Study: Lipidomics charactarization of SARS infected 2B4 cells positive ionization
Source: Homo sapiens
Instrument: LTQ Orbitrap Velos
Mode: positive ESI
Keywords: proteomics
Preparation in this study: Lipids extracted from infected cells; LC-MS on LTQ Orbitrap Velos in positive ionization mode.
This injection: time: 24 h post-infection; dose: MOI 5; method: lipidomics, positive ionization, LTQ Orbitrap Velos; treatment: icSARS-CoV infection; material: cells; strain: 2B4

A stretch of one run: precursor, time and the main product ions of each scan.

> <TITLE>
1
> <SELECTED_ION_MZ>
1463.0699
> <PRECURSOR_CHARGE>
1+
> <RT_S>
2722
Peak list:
- 578.7397 4
- 603.7761 4
- 679.7239 2
- 702.9230 3
- 703.7296 45
- 705.6171 3
- 707.7198 7
- 717.6646 3
- 718.6224 7
- 719.6614 9
- 731.7360 6
- 732.6970 10
- 744.7498 12
- 745.9721 6
- 758.8340 8
- 760.7761 63
- 770.7408 4
- 771.7763 4
- 778.9086 4
- 786.6979 6
- 845.7180 2
- 885.6240 9
- 886.8033 3
- 928.8059 4
- 941.8110 4
- 943.7794 100
- 944.8116 3
- 971.6958 2
- 1404.1799 4
END

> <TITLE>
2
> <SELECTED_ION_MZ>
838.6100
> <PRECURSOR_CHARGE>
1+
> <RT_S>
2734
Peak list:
- 184.0338 100
- 184.9966 23
- 186.0085 5
- 653.6059 45
END

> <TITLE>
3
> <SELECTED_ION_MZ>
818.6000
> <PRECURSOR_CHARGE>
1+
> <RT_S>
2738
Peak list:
- 184.0190 100
- 184.8741 2
- 508.4789 2
- 550.3809 9
- 552.3955 3
- 633.6995 21
- 677.5833 44
- 758.5614 7
- 759.5740 12
END

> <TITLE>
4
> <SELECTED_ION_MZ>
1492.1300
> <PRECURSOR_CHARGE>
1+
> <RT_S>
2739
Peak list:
- 706.6348 18
- 718.6216 2
- 720.6636 2
- 732.5961 100
- 733.6595 2
- 734.5442 8
- 746.6671 15
- 758.6983 10
- 759.8444 3
- 760.6642 84
- 761.6877 3
- 774.6368 16
- 786.6758 23
- 787.6609 5
- 800.7675 4
- 817.8696 2
- 915.5970 4
- 943.7765 8
- 969.7664 4
- 970.7487 3
- 1433.2194 8
END

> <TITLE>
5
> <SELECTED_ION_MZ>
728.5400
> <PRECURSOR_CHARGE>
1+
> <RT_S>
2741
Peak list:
- 363.2815 15
- 364.2615 82
- 365.2559 100
- 366.2560 42
- 390.2545 3
- 391.2584 3
- 587.5732 8
- 669.5286 8
- 710.5676 26
END

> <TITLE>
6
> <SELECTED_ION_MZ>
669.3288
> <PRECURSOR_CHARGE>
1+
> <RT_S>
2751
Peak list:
- 277.2671 8
- 295.2457 74
- 339.9897 25
- 613.5306 13
- 652.2576 100
END

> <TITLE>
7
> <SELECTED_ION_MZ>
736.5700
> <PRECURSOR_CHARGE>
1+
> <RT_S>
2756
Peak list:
- 184.0428 100
- 185.0272 31
- 186.0430 14
- 378.2707 6
- 718.6441 4
END

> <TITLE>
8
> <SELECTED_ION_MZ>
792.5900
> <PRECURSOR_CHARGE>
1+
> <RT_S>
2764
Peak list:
- 184.0196 27
- 607.6113 4
- 650.6337 11
- 651.5770 100
- 652.3132 3
- 733.5663 2
- 748.5605 10
- 749.5510 5
END

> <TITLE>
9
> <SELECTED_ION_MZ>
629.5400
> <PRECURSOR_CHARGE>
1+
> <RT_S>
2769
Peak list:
- 203.1437 3
- 204.1366 3
- 269.1897 4
- 270.2088 5
- 271.2167 3
- 341.3113 71
- 342.3009 100
- 343.2881 51
- 344.2551 2
- 345.2675 5
END

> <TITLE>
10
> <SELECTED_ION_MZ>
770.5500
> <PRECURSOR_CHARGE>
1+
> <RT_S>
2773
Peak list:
- 184.0407 15
- 627.6222 8
- 628.6545 19
- 629.5813 100
- 630.3555 4
END

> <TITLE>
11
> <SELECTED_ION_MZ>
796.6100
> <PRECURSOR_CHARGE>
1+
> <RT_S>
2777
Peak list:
- 184.0351 71
- 185.0176 5
- 613.5913 2
- 653.6073 8
- 654.6467 12
- 655.5994 100
- 656.2697 4
- 737.5714 8
END

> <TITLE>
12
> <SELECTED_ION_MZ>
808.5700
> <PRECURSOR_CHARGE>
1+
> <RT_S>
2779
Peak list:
- 183.9842 100
- 184.8898 3
- 625.5504 14
- 653.5715 7
- 748.6624 2
- 749.5329 83
- 750.5008 3
END
